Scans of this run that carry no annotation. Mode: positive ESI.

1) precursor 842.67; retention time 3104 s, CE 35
662.06:0.06 662.70:0.12 680.39:1.00 819.20:0.05 824.68:0.08

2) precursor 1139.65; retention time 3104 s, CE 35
1010.59:0.03 1081.56:1.00 1111.55:0.03 1121.58:0.39

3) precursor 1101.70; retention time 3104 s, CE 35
485.29:0.23 607.27:0.08 647.35:0.38 665.30:1.00 891.58:0.10 970.56:0.06 988.47:0.06 1043.64:0.14 1073.49:0.06 1083.59:0.29

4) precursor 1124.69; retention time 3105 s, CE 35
994.57:0.09 995.66:0.07 1037.61:0.04 1038.63:0.05 1065.70:1.00 1066.65:0.92 1095.64:0.04 1096.63:0.04 1105.64:0.24 1106.61:0.26

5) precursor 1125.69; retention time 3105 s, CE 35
995.69:0.07 996.70:0.06 1038.64:0.04 1039.71:0.04 1065.97:0.14 1066.68:0.99 1067.64:1.00 1097.63:0.04 1106.68:0.25 1107.65:0.30

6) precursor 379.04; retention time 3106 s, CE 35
310.11:0.38 311.02:1.00

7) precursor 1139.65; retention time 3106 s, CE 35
1010.51:0.03 1053.58:0.03 1081.62:1.00 1111.56:0.03 1121.61:0.35

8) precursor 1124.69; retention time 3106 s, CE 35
994.62:0.06 995.65:0.06 1038.64:0.04 1065.63:0.79 1066.62:1.00 1096.59:0.04 1105.72:0.17 1106.64:0.26

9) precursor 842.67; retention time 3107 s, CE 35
662.49:0.07 680.43:1.00 824.59:0.13

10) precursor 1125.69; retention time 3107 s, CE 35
995.69:0.07 996.73:0.04 1038.74:0.03 1039.69:0.03 1066.66:1.00 1067.63:0.71 1096.69:0.04 1106.67:0.21 1107.70:0.18

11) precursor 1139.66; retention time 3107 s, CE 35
1010.65:0.04 1081.58:1.00 1121.60:0.35

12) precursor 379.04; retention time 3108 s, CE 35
309.98:0.31 310.98:1.00

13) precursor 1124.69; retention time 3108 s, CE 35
994.63:0.08 995.71:0.08 1037.72:0.03 1038.70:0.04 1065.67:0.95 1066.62:1.00 1096.61:0.03 1105.67:0.22 1106.65:0.24

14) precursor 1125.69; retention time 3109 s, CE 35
995.67:0.07 996.69:0.05 1038.58:0.04 1065.90:0.11 1066.65:1.00 1067.64:0.69 1096.64:0.03 1106.66:0.25 1107.67:0.19

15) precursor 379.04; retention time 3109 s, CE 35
310.04:0.41 310.96:1.00

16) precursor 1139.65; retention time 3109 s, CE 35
1010.51:0.05 1053.63:0.03 1081.61:1.00 1111.70:0.03 1121.58:0.38

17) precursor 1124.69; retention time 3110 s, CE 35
994.70:0.05 995.63:0.06 1038.69:0.04 1065.64:0.64 1066.61:1.00 1105.79:0.18 1106.77:0.23

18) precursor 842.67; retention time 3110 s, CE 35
662.56:0.15 680.47:1.00 760.66:0.05 824.62:0.06

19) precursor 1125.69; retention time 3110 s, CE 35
995.59:0.07 996.51:0.05 1038.67:0.03 1066.60:1.00 1067.63:0.74 1106.67:0.21 1107.71:0.20

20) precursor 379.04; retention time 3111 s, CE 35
309.98:0.31 311.00:1.00

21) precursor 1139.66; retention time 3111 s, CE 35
1010.44:0.04 1081.56:1.00 1121.64:0.39

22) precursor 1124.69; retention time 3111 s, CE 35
994.66:0.06 995.65:0.08 1038.68:0.03 1065.66:0.76 1066.67:1.00 1095.84:0.03 1096.64:0.03 1105.79:0.19 1106.70:0.24

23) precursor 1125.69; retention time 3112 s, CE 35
995.62:0.06 996.65:0.05 1038.68:0.03 1066.62:1.00 1067.65:0.75 1096.69:0.04 1106.63:0.23 1107.67:0.18

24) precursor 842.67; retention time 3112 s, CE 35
662.53:0.13 680.39:1.00 824.59:0.04

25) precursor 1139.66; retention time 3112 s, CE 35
1010.53:0.04 1081.61:1.00 1111.71:0.03 1121.60:0.36

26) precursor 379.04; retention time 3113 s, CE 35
310.01:0.31 310.98:1.00

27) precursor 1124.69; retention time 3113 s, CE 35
994.64:0.06 995.63:0.06 1038.67:0.03 1065.64:0.87 1066.62:1.00 1095.58:0.03 1096.69:0.04 1105.64:0.19 1106.63:0.26

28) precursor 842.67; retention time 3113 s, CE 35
662.51:0.12 680.53:1.00

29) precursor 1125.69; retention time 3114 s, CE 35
995.79:0.04 996.63:0.06 1038.66:0.03 1039.61:0.04 1066.63:0.81 1067.66:1.00 1097.72:0.04 1106.59:0.17 1107.64:0.25

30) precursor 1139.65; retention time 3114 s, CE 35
1010.58:0.04 1081.57:1.00 1111.69:0.04 1121.62:0.39

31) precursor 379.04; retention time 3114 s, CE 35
310.00:0.32 310.96:1.00

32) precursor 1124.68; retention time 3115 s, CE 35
994.59:0.06 995.65:0.06 1037.63:0.03 1065.69:0.81 1066.65:1.00 1095.63:0.03 1096.67:0.05 1105.68:0.18 1106.69:0.26

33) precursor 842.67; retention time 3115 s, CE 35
662.73:0.14 680.39:1.00 824.72:0.06

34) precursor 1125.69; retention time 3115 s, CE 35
995.64:0.05 996.62:0.07 1039.55:0.04 1066.58:0.77 1067.64:1.00 1097.68:0.04 1106.62:0.15 1107.68:0.25

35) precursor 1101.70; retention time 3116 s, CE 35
485.26:0.22 486.19:0.10 607.22:0.09 647.29:0.30 665.28:1.00 891.34:0.08 892.44:0.06 1043.51:0.17 1073.40:0.05 1083.50:0.36

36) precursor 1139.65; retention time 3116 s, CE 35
1010.46:0.04 1081.63:1.00 1121.60:0.40

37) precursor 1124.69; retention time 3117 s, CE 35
994.60:0.07 995.53:0.07 1037.58:0.04 1038.63:0.04 1065.67:0.89 1066.63:1.00 1095.60:0.04 1105.63:0.21 1106.62:0.26

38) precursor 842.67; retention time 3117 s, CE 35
662.52:0.09 680.53:1.00 824.53:0.06

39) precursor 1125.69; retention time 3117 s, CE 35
995.67:0.06 996.70:0.06 1038.72:0.03 1039.75:0.04 1065.86:0.09 1066.64:0.73 1067.61:1.00 1097.57:0.03 1106.66:0.19 1107.66:0.26

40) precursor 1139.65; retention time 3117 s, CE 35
1053.59:0.03 1081.58:1.00 1121.60:0.37

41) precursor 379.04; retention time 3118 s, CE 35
310.00:0.33 310.98:1.00

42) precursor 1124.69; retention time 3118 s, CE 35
994.59:0.07 995.62:0.06 1065.69:1.00 1066.65:0.89 1095.65:0.04 1096.75:0.04 1105.66:0.24 1106.64:0.23

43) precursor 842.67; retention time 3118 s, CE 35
644.36:0.05 662.53:0.08 679.92:0.08 680.53:1.00 811.43:0.03 824.56:0.07

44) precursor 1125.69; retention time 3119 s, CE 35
995.63:0.07 996.69:0.04 1038.67:0.03 1066.60:1.00 1067.64:0.61 1096.68:0.04 1106.69:0.22 1107.67:0.16

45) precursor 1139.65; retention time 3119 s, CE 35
1010.68:0.04 1081.58:1.00 1121.60:0.37

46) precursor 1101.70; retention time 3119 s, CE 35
339.22:0.10 485.24:0.23 486.32:0.09 607.44:0.11 647.34:0.27 665.27:1.00 891.57:0.09 970.52:0.08 1043.60:0.19 1083.52:0.34

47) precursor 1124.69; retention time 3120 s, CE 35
994.56:0.07 995.62:0.07 1037.60:0.03 1038.64:0.03 1065.71:1.00 1066.65:0.97 1095.62:0.03 1096.66:0.03 1105.66:0.22 1106.67:0.24

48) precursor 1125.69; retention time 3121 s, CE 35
995.54:0.08 996.61:0.06 1066.63:1.00 1067.64:0.80 1096.68:0.03 1097.77:0.03 1106.64:0.22 1107.73:0.23

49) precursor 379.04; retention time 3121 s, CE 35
310.01:0.32 311.01:1.00

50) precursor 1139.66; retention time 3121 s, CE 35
1010.69:0.04 1053.67:0.03 1080.99:0.08 1081.60:1.00 1111.65:0.04 1121.59:0.40

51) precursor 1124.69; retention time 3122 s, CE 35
994.62:0.07 995.59:0.05 1037.69:0.04 1065.66:1.00 1066.65:0.87 1095.56:0.04 1105.63:0.23 1106.63:0.24

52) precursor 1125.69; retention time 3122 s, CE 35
995.65:0.06 996.71:0.05 1039.59:0.03 1066.58:1.00 1067.64:0.73 1096.65:0.04 1106.63:0.25 1107.65:0.19

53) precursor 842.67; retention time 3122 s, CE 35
662.56:0.08 680.37:1.00 824.47:0.06

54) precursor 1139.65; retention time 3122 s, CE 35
1010.62:0.04 1081.57:1.00 1121.63:0.38

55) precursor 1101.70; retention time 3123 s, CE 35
485.33:0.25 486.15:0.10 607.20:0.10 647.33:0.41 665.33:1.00 891.33:0.17 892.39:0.10 970.55:0.09 1043.38:0.13 1083.60:0.52

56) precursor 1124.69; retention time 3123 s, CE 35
994.56:0.05 995.68:0.08 1038.66:0.04 1065.59:0.71 1066.62:1.00 1096.70:0.03 1105.67:0.15 1106.63:0.27

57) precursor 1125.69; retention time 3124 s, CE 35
995.64:0.07 996.58:0.06 1038.57:0.04 1039.66:0.05 1066.03:0.15 1066.73:0.93 1067.66:1.00 1096.67:0.04 1106.61:0.25 1107.66:0.27

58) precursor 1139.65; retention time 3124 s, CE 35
1010.53:0.04 1053.67:0.03 1081.59:1.00 1121.58:0.37

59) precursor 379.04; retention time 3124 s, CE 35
310.00:0.29 310.98:1.00

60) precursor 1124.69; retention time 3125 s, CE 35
994.56:0.04 995.61:0.09 1038.71:0.03 1065.65:0.53 1066.64:1.00 1096.75:0.03 1105.65:0.12 1106.64:0.28

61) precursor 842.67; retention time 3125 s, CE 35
662.61:0.08 680.48:1.00 824.40:0.03

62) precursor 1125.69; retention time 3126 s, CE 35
995.59:0.05 996.59:0.07 1039.72:0.04 1066.65:0.79 1067.65:1.00 1097.66:0.04 1106.64:0.17 1107.67:0.28

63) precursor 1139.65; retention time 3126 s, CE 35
1010.64:0.04 1081.53:1.00 1121.58:0.38

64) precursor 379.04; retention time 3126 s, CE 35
310.01:0.31 310.99:1.00

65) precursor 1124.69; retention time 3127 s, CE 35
994.67:0.05 995.61:0.07 1038.74:0.04 1065.65:0.63 1066.63:1.00 1096.72:0.04 1105.71:0.14 1106.70:0.24

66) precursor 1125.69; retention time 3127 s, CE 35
995.64:0.05 996.65:0.06 1039.60:0.04 1066.59:0.63 1067.66:1.00 1097.76:0.04 1106.61:0.13 1107.74:0.26

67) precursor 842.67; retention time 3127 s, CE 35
599.40:0.03 662.67:0.08 680.52:1.00 824.58:0.06

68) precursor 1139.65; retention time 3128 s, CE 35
1010.50:0.04 1081.63:1.00 1111.59:0.03 1121.60:0.37

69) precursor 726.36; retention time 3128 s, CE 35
319.18:0.31 451.81:0.34 467.40:0.30 501.24:0.43 527.44:0.30 613.47:1.00 614.55:0.57 627.92:0.30 643.47:0.44 707.59:0.81

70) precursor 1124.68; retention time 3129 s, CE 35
994.61:0.05 995.58:0.07 1037.68:0.03 1038.65:0.04 1065.68:0.82 1066.64:1.00 1096.70:0.04 1105.63:0.17 1106.64:0.26

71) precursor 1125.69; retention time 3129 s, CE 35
995.66:0.07 996.66:0.04 1066.64:1.00 1067.62:0.55 1096.77:0.03 1106.74:0.21 1107.67:0.13

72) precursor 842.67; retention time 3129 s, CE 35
662.59:0.12 680.45:1.00 777.10:0.05 824.52:0.04

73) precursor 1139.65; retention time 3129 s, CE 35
1010.55:0.04 1053.59:0.03 1081.59:1.00 1121.62:0.36

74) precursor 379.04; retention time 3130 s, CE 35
310.00:0.35 311.01:1.00

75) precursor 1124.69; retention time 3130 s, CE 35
994.56:0.07 995.53:0.06 1038.63:0.03 1065.65:0.90 1066.63:1.00 1096.63:0.04 1105.70:0.23 1106.64:0.26

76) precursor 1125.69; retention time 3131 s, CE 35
995.61:0.06 996.61:0.04 1038.77:0.03 1039.75:0.03 1066.61:1.00 1067.65:0.76 1096.70:0.04 1097.78:0.03 1106.64:0.23 1107.64:0.20

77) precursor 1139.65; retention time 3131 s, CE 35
1010.68:0.04 1053.63:0.03 1081.57:1.00 1121.66:0.41

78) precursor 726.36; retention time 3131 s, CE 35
422.23:0.46 463.58:0.46 514.20:0.52 612.62:0.63 613.54:1.00 628.49:0.51 640.69:0.59 707.21:0.67 707.83:0.87 708.57:0.49

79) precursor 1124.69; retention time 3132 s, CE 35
994.53:0.03 995.62:0.07 1038.62:0.04 1065.61:0.39 1066.63:1.00 1096.78:0.04 1105.83:0.11 1106.72:0.22

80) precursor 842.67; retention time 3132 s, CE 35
662.56:0.12 680.46:1.00 824.47:0.04

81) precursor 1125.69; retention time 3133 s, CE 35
995.67:0.06 996.71:0.06 1038.69:0.03 1066.59:0.93 1067.61:1.00 1097.73:0.04 1106.67:0.18 1107.69:0.26

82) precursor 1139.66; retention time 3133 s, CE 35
1010.58:0.03 1081.57:1.00 1121.56:0.36

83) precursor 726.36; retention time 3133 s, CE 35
429.24:0.26 445.36:0.24 553.65:0.37 613.39:1.00 614.41:0.56 627.49:0.24 639.22:0.58 640.59:0.29 707.45:0.98 708.62:0.41

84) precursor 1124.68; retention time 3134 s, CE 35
994.58:0.08 995.70:0.06 1037.62:0.03 1038.65:0.04 1065.71:1.00 1066.64:0.90 1095.59:0.04 1096.68:0.03 1105.66:0.24 1106.64:0.23

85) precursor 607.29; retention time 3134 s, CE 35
395.27:0.09 547.35:1.00 548.34:0.19 575.26:0.07

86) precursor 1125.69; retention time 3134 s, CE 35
995.61:0.06 996.56:0.04 1066.63:1.00 1067.62:0.61 1106.63:0.23 1107.63:0.15

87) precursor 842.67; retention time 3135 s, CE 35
599.49:0.05 662.55:0.10 680.39:1.00

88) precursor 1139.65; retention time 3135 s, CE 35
1010.52:0.04 1081.57:1.00 1121.60:0.38

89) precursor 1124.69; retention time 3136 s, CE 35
994.59:0.06 995.69:0.07 1038.64:0.03 1065.68:0.83 1066.66:1.00 1095.58:0.04 1096.65:0.03 1105.65:0.19 1106.66:0.26

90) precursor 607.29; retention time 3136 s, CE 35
395.22:0.04 547.28:1.00 548.31:0.22 575.29:0.06

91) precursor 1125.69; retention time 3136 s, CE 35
995.59:0.06 996.57:0.06 1039.63:0.04 1066.08:0.11 1066.74:0.65 1067.65:1.00 1097.67:0.04 1106.59:0.16 1107.64:0.29

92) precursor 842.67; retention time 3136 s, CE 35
662.56:0.09 680.46:1.00 824.53:0.06

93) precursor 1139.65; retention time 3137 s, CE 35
1010.50:0.05 1053.60:0.03 1081.57:1.00 1121.59:0.37

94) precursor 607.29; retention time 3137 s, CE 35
547.28:1.00 548.35:0.20 575.38:0.05

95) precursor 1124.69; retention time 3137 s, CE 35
994.55:0.07 995.61:0.08 1037.59:0.03 1038.69:0.04 1065.64:0.93 1066.61:1.00 1095.65:0.04 1096.67:0.04 1105.72:0.23 1106.66:0.24

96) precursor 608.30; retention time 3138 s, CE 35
547.34:1.00 548.33:0.42 549.32:0.03 575.26:0.06

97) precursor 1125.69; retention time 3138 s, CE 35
995.70:0.07 996.65:0.03 1038.78:0.04 1066.00:0.12 1066.72:1.00 1067.68:0.51 1096.63:0.04 1106.63:0.25 1107.65:0.14

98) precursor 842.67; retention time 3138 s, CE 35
662.66:0.14 680.50:1.00 824.21:0.06

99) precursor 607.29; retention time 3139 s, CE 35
547.30:1.00 548.30:0.19 575.29:0.05

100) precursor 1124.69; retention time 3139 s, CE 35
994.57:0.06 995.62:0.06 1038.66:0.04 1065.67:0.86 1066.64:1.00 1096.71:0.04 1105.66:0.19 1106.67:0.25

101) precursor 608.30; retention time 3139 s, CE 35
547.33:1.00 548.31:0.44 549.42:0.04 575.23:0.05

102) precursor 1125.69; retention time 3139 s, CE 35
995.59:0.06 996.70:0.06 1039.72:0.04 1066.58:0.77 1067.61:1.00 1097.64:0.04 1106.61:0.15 1107.64:0.26

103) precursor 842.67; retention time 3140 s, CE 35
662.49:0.10 680.43:1.00 824.55:0.07

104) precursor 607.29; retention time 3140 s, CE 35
547.31:1.00 548.31:0.18 575.26:0.07

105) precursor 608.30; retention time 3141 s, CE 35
547.34:1.00 548.30:0.42 575.29:0.06

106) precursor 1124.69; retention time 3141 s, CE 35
994.60:0.08 995.58:0.07 1037.61:0.04 1038.65:0.04 1065.68:0.98 1066.65:1.00 1095.56:0.04 1096.70:0.04 1105.64:0.24 1106.67:0.23

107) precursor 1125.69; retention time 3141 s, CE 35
995.66:0.09 996.62:0.07 1038.76:0.04 1066.07:0.20 1066.71:1.00 1067.63:0.79 1096.63:0.04 1097.71:0.04 1106.65:0.26 1107.65:0.21

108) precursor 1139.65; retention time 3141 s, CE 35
1010.50:0.04 1081.60:1.00 1111.62:0.03 1121.61:0.39

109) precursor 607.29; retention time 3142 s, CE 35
547.34:1.00 548.41:0.22 575.26:0.07

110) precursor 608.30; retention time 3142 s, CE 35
547.30:1.00 548.30:0.42 549.37:0.03 575.34:0.06

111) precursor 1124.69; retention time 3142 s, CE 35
994.52:0.05 995.63:0.05 1038.76:0.03 1065.57:0.64 1066.58:1.00 1105.67:0.14 1106.68:0.26

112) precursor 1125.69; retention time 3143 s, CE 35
995.67:0.05 996.61:0.06 1039.64:0.05 1066.60:0.87 1067.63:1.00 1097.69:0.04 1106.64:0.18 1107.70:0.26

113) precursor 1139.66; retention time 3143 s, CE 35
1010.63:0.03 1081.61:1.00 1121.62:0.35

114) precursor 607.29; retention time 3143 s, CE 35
547.31:1.00 548.32:0.21 575.22:0.06

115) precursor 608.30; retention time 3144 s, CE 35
547.35:1.00 548.34:0.52 549.34:0.04 575.31:0.06 576.32:0.03

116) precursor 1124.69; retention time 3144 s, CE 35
994.62:0.07 995.60:0.07 1037.72:0.03 1038.64:0.04 1065.68:0.86 1066.64:1.00 1095.61:0.04 1096.60:0.04 1105.61:0.19 1106.61:0.27

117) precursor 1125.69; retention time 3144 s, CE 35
995.68:0.07 996.68:0.07 1038.83:0.03 1039.66:0.04 1066.13:0.21 1066.88:1.00 1067.72:0.82 1097.66:0.04 1106.66:0.22 1107.66:0.26

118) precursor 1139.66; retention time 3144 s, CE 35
1010.67:0.04 1080.99:0.08 1081.62:1.00 1111.66:0.04 1121.63:0.40
